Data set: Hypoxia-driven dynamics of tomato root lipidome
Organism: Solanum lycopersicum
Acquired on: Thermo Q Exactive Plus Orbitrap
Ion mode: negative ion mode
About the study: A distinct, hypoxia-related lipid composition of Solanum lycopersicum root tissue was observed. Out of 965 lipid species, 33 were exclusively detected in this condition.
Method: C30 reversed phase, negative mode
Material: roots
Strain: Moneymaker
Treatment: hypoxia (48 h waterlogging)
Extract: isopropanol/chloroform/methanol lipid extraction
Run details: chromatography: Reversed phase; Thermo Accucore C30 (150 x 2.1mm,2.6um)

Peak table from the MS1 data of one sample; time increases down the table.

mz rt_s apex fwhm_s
585.3437 153 1.8e5 40
521.2758 153 5.4e4 14
383.1868 155 2.6e5 30
193.9307 155 1.2e5 59
116.9312 155 7.0e4 18
115.8785 156 1.2e5 10
583.3283 156 5.1e4 22
116.9232 158 8.0e4 26
269.2125 161 1.7e5 35
343.8526 161 1.2e5 198
116.9688 161 6.5e4 58
148.9380 163 1.4e5 134
115.9159 163 1.1e5 14
578.3468 164 5.4e4 24
319.2315 166 1.0e5 22
134.8937 168 5.3e5 13
483.2732 169 2.2e5 30
115.9156 169 1.5e5 34
585.3050 169 9.1e4 26
339.2002 171 5.7e5 37
337.2059 171 3.2e5 16
443.3494 171 7.6e4 14
130.9278 174 3.2e5 8
344.0935 174 1.7e5 21
433.2363 174 1.1e5 49
299.0959 176 1.2e5 21
224.8800 176 5.9e4 10
115.8791 177 1.3e5 26
116.8859 177 6.8e4 27
666.0605 179 1.2e5 21
144.8670 182 7.7e4 9
699.3815 184 1.3e5 32
241.9136 184 1.3e5 85
174.9255 184 9.9e4 125
299.2595 184 5.6e4 32
171.9310 184 5.1e4 19
480.3093 185 5.4e4 27
566.3468 187 1.8e5 30
115.9604 188 1.4e5 19
144.9797 188 9.2e4 27
147.9260 188 6.9e4 67
116.9679 188 6.8e4 73
130.9278 190 3.5e5 16
294.1796 190 1.1e5 70
112.9977 190 6.4e4 8
143.9358 191 6.2e4 57
381.2321 193 1.9e5 16
115.8790 193 1.3e5 41
144.8658 193 1.0e5 84
170.8325 193 8.9e4 11
112.9455 193 8.8e4 64
293.1762 194 6.1e5 84
115.9154 194 1.6e5 33
112.9801 194 1.0e5 10
158.9677 194 6.0e4 25
197.8074 196 3.4e5 8
195.8104 196 2.9e5 6
199.8045 196 1.6e5 8
226.9783 196 1.5e5 59
277.8750 196 1.0e5 52
188.1003 196 6.7e4 14
444.1250 196 6.3e4 19
215.1285 196 5.2e4 10
257.8193 196 5.2e4 6
478.2944 198 1.2e5 30
572.3846 201 2.0e5 28
193.9308 201 9.4e4 22
112.9803 202 8.9e4 40
257.2124 202 8.7e4 41
513.3671 202 6.6e4 10
609.2725 202 5.9e4 18
497.2891 204 8.8e4 13
179.8916 207 2.2e5 42
144.9163 207 1.2e5 40
137.8908 207 9.4e4 13
144.9801 207 9.1e4 19
116.9690 207 6.4e4 22
158.9900 207 5.5e4 19
199.8045 209 3.8e5 6
319.8176 209 3.0e5 6
205.8393 209 2.8e5 6
321.8144 209 2.7e5 6
207.8364 209 2.5e5 6
135.8937 209 2.5e5 54
293.8701 209 1.9e5 44
170.8324 209 1.4e5 8
425.2586 209 1.3e5 16
165.8364 209 1.2e5 6
163.8395 209 1.1e5 6
181.8888 209 1.0e5 16
257.8194 209 1.0e5 5
215.8682 209 9.8e4 14
153.8677 209 9.2e4 8
201.8015 209 8.7e4 6
168.8354 209 8.5e4 8
209.8334 209 8.2e4 11
155.8647 209 8.1e4 10
312.7692 209 7.8e4 13
314.7664 209 6.3e4 19
279.8722 209 5.9e4 8
634.2678 209 5.8e4 16
135.9014 209 5.8e4 36
323.8116 209 5.5e4 11
484.3321 210 4.0e5 24
130.9278 210 3.3e5 29
115.9154 210 1.6e5 52
219.1843 210 1.1e5 16
219.2825 210 9.8e4 18
127.0389 210 9.3e4 35
112.9463 210 6.0e4 22
116.8871 210 5.2e4 13
295.2281 212 2.1e5 27
115.8795 212 1.4e5 13
473.2830 212 1.1e5 16
301.9043 212 9.0e4 79
201.8585 214 2.3e5 312
219.0710 214 1.2e5 18
163.9210 214 7.1e4 121
469.2846 215 7.2e4 13
113.0231 217 1.5e5 27
524.2996 217 1.2e5 11
219.1609 217 5.1e4 14
219.1663 220 1.1e5 16
197.8074 222 3.3e5 6
195.8104 222 2.6e5 6
199.8044 222 1.9e5 6
205.8392 222 1.9e5 6
321.8144 222 1.2e5 13
144.8666 222 9.5e4 26
331.8434 222 5.3e4 13
151.9879 223 1.2e5 133
132.8991 223 9.1e4 35
150.9335 223 6.4e4 60
580.3626 223 5.5e4 16
144.9782 226 9.4e4 56
371.8861 226 7.6e4 39
409.2365 226 7.4e4 64
159.0396 226 5.1e4 51
144.9166 228 1.1e5 28
115.8801 228 9.1e4 15
234.8199 228 6.1e4 35
244.8488 230 1.2e5 46
193.9307 230 9.4e4 34
305.8971 230 5.6e4 28
557.3592 234 1.2e5 13
537.3284 236 7.7e4 13
112.9803 236 6.8e4 31
335.9126 237 5.9e4 40
205.8393 238 9.8e4 10
112.9806 238 5.7e4 23
100.9246 240 5.0e5 38
130.9278 240 3.3e5 49
115.8784 241 1.2e5 22
144.8652 245 8.8e4 30
116.9238 245 8.8e4 62
536.1180 246 1.1e5 22
144.9167 246 9.4e4 44
158.9808 246 6.4e4 20
117.9178 248 5.4e5 26
115.9155 248 1.4e5 41
339.2334 248 1.1e5 22
112.9803 248 9.4e4 16
158.9675 248 6.9e4 35
112.9450 249 8.9e4 25
113.0232 257 1.5e5 20
112.9810 257 1.1e5 18
406.1458 257 1.0e5 19
159.0396 257 6.3e4 41
158.9691 257 5.8e4 23
378.1460 259 1.1e5 20
112.9804 259 1.0e5 28
377.1430 260 5.4e5 22
226.9783 260 2.1e5 26
277.2176 260 1.7e5 20
112.9449 260 9.3e4 10
158.9088 260 6.5e4 18
420.1463 260 6.1e4 19
158.9813 262 7.8e4 25
323.2230 262 5.8e4 23
190.9277 265 1.4e5 167
115.8784 265 1.2e5 17
373.1270 265 5.5e4 11
317.2336 265 5.2e4 23
304.8987 269 2.1e5 61
115.9153 269 1.3e5 31
144.9165 269 1.0e5 67
307.1726 269 6.1e4 31
144.9176 271 9.1e4 11
117.9178 272 5.5e5 14
115.8796 272 1.2e5 19
193.9307 272 9.6e4 22
471.3807 276 8.2e4 23
371.8860 276 7.5e4 40
285.2438 276 6.5e4 15
737.3975 277 9.9e4 19
115.9609 277 9.6e4 18
144.9802 277 6.5e4 8
372.1249 278 2.3e5 22
327.1273 278 1.3e5 22
112.9801 278 6.3e4 15
115.9155 281 1.3e5 35
115.9596 281 1.2e5 7
144.9789 281 8.5e4 42
299.7765 281 5.4e4 30
213.9182 282 1.1e5 51
131.9145 284 3.0e5 16
112.9894 284 7.0e4 11
297.2438 285 9.7e4 28
112.9802 288 6.7e4 20
193.9310 290 7.2e4 9
115.9604 291 1.3e5 17
115.9159 293 1.1e5 11
117.9178 294 5.7e5 21
130.9278 294 3.5e5 31
131.9145 294 3.2e5 55
112.9978 294 6.3e4 20
568.3623 296 2.7e5 25
197.8074 296 1.1e5 5
100.9246 297 4.6e5 19
115.9156 299 1.4e5 29
418.8764 299 1.0e5 51
415.8816 299 5.7e4 38
398.1404 301 6.4e4 15
197.8560 303 9.3e4 209
417.8761 305 2.4e5 61
145.0495 306 4.6e5 474
319.8172 306 1.3e5 9
321.8144 306 1.2e5 9
443.8237 306 5.1e4 23
480.3099 308 2.6e5 27
197.8074 308 2.3e5 7
205.8392 308 1.3e5 6
207.8363 308 1.3e5 6
144.9790 308 9.3e4 43
215.8682 308 8.1e4 9
329.8462 308 7.9e4 7
170.8324 308 7.0e4 13
181.8886 308 5.7e4 12
112.9977 308 5.4e4 6
168.8353 308 5.2e4 7
285.2438 309 1.2e5 18
148.9380 309 1.2e5 122
115.8800 309 8.4e4 20
116.9235 309 8.0e4 34
295.8671 309 6.6e4 23
144.8673 309 6.4e4 20
335.9125 311 5.9e4 54
193.9306 312 7.8e4 15
106.9171 314 8.0e4 273
112.9796 314 7.9e4 27
115.9405 314 6.0e4 67
117.9178 316 5.8e5 14
130.9278 316 3.4e5 49
581.1409 317 6.1e4 9
121.0282 319 2.5e5 189
113.0230 319 2.0e5 36
158.9674 319 1.5e5 17
115.9150 319 1.4e5 23
159.0386 319 1.1e5 24
490.7862 320 7.1e4 66
491.7842 320 5.3e4 30
779.4076 322 1.1e5 12
408.1612 322 8.2e4 22
158.9897 322 6.1e4 24
482.9575 322 5.8e4 25
112.9809 323 1.3e5 27
127.0389 323 9.7e4 164
426.1606 323 8.0e4 19
112.9897 325 5.3e4 41
500.9674 325 5.2e4 20
342.2077 326 1.7e5 20
144.9587 326 8.4e4 28
116.9315 326 8.0e4 151
437.2059 326 5.6e4 23
112.9451 328 1.5e5 22
340.2365 328 1.2e5 20
158.9801 328 1.1e5 35
193.9307 328 8.7e4 17
498.9703 328 7.8e4 22
116.8859 328 7.0e4 27
202.8568 328 6.1e4 28
428.1873 328 5.6e4 22
532.9313 328 5.4e4 22
259.9008 330 4.1e5 354
158.9814 330 1.6e5 28
115.8786 330 1.4e5 27
158.9092 330 1.3e5 20
260.8991 330 1.2e5 245
198.8638 330 1.1e5 304
395.1534 330 7.3e4 20
137.8907 330 7.0e4 39
159.9819 330 6.0e4 44
150.8885 330 5.3e4 59
158.9677 331 1.7e5 17
349.2422 331 1.3e5 10
375.2756 331 1.3e5 10
194.0352 331 1.3e5 443
159.0411 331 9.8e4 26
496.9735 331 8.4e4 20
429.1950 331 6.6e4 11
256.9064 333 1.9e5 306
116.9238 333 8.9e4 31
279.2332 334 5.0e5 19
113.9876 334 4.8e5 65
339.2331 334 4.0e5 22
538.1335 334 2.4e5 19
325.2387 334 2.1e5 19
158.9683 334 1.7e5 29
112.9802 334 1.4e5 35
422.1618 334 9.7e4 19
414.1273 334 9.1e4 9
377.1640 334 7.6e4 19
280.8985 334 5.1e4 20
117.9178 336 6.1e5 22
158.9690 336 1.1e5 6
115.9609 336 1.0e5 38
248.9604 336 1.0e5 20
113.0240 336 9.1e4 19
383.2596 336 8.9e4 27
492.1436 336 5.2e4 6
313.2388 339 1.7e5 28
115.9156 339 1.4e5 22
151.0391 339 5.4e4 228
115.9228 341 1.3e5 286
591.2617 341 1.1e5 20
386.1407 342 1.4e5 11
341.1428 342 8.2e4 30
115.8800 345 9.4e4 14
112.9464 345 7.6e4 19
144.8673 345 6.4e4 14
158.9110 345 5.7e4 16
116.8873 345 5.1e4 14
131.9145 347 3.0e5 113
115.9596 347 1.5e5 14
144.9783 347 8.8e4 31
408.3351 347 7.5e4 9
119.9231 348 1.5e5 62
115.9152 348 1.5e5 32
265.1448 348 8.1e4 11
100.9246 350 4.8e5 5
299.2594 356 1.5e5 23
210.9160 356 1.3e5 62
457.3177 358 6.2e4 10
179.8915 363 8.7e4 65
112.9978 363 6.6e4 27
144.9167 365 1.0e5 59
115.9156 366 1.3e5 35
163.9209 366 6.1e4 62
665.3586 366 5.3e4 9
100.9246 369 4.8e5 23
130.9278 369 3.3e5 19
213.9182 369 1.1e5 47
293.8700 369 1.1e5 48
115.8794 371 1.3e5 24
116.9238 371 9.9e4 22
144.8666 371 8.3e4 18
112.9459 371 7.8e4 22
116.8861 371 6.6e4 61
115.9605 375 1.2e5 19
144.9799 375 7.9e4 45
633.4010 375 6.0e4 13
418.8763 376 1.3e5 47
173.9254 378 4.1e5 59
301.9042 378 9.0e4 59
163.8964 378 8.2e4 47
193.9307 378 7.7e4 40
471.3329 378 6.9e4 28
371.8860 379 6.6e4 42
242.9057 381 5.3e4 43
115.9153 382 1.5e5 44
144.8655 382 9.8e4 61
119.9307 382 7.7e4 57
157.9000 382 7.6e4 59
417.8761 384 2.8e5 56
257.9087 384 2.7e5 48
295.8670 384 6.3e4 27
200.8511 387 2.0e5 50
228.8536 387 7.8e4 48
405.2681 387 5.8e4 13
228.9056 387 5.6e4 51
299.2594 390 1.8e5 21
197.8560 390 8.8e4 49
116.9315 390 7.3e4 77
241.9135 390 5.9e4 59
211.0794 391 1.8e5 20
244.8487 391 1.0e5 57
305.8971 391 5.3e4 55
117.9178 393 5.1e5 10
486.3522 393 6.9e4 23
112.9978 395 6.0e4 29
159.0410 396 9.1e4 41
437.2058 398 9.4e4 25
501.3143 399 2.2e5 16
113.0230 399 1.7e5 14
402.1609 399 8.4e4 18
527.0013 399 6.0e4 16
544.9498 399 5.8e4 24
655.1599 401 1.6e5 18
158.9674 401 1.5e5 16
353.2125 401 5.3e4 27
